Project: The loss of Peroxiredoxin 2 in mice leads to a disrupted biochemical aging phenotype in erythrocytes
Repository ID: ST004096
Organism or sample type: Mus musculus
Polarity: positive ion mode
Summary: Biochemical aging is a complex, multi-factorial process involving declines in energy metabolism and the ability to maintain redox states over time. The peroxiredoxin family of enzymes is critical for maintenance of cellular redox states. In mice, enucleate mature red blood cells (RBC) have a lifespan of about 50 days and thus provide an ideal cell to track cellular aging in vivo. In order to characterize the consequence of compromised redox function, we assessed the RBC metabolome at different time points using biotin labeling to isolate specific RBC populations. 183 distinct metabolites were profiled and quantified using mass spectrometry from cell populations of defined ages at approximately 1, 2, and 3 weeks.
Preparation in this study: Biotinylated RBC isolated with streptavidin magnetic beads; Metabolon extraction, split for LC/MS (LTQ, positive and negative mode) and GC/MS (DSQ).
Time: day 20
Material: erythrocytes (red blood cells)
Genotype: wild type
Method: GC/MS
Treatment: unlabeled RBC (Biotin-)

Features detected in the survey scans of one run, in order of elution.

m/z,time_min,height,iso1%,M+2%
132.3,13.09,8.3e4,-,-
373.4,13.10,7.9e4,-,-
221.2,13.10,7.6e4,-,-
372.1,13.10,1.1e5,-,-
280.6,13.11,1.2e5,-,-
74.1,13.12,8.4e4,-,-
57.2,13.12,8.4e4,-,-
299.3,13.12,8.0e4,-,-
281.5,13.13,9.1e4,-,-
206.2,13.13,8.0e4,-,-
190.6,13.13,7.5e4,-,-
192.3,13.15,6.7e4,-,-
130.8,13.15,6.9e4,-,-
206.6,13.16,2.5e5,-,-
72.5,13.16,1.8e5,-,-
265.2,13.16,6.8e4,-,-
280.8,13.17,1.9e5,-,-
79.1,13.17,9.7e4,-,-
67.1,13.17,9.6e4,-,-
91.1,13.18,6.4e4,-,-
96.1,13.18,9.5e4,-,-
340.3,13.18,7.8e4,-,-
149.0,13.18,7.0e4,-,-
55.2,13.19,7.4e4,-,-
146.6,13.20,1.8e5,-,-
135.2,13.20,7.5e4,-,-
72.3,13.20,1.0e5,-,-
93.0,13.20,9.9e4,-,-
282.1,13.20,9.1e4,-,-
299.1,13.20,8.4e4,-,-
95.4,13.21,6.6e4,-,-
129.1,13.22,7.1e4,-,-
283.2,13.22,6.7e4,-,-
315.3,13.23,8.3e4,-,-
205.3,13.24,7.2e4,-,-
204.5,13.25,1.0e5,-,-
309.4,13.25,7.1e4,-,-
72.3,13.25,1.4e5,-,-
221.1,13.26,1.4e5,21,-
355.1,13.26,1.1e5,-,-
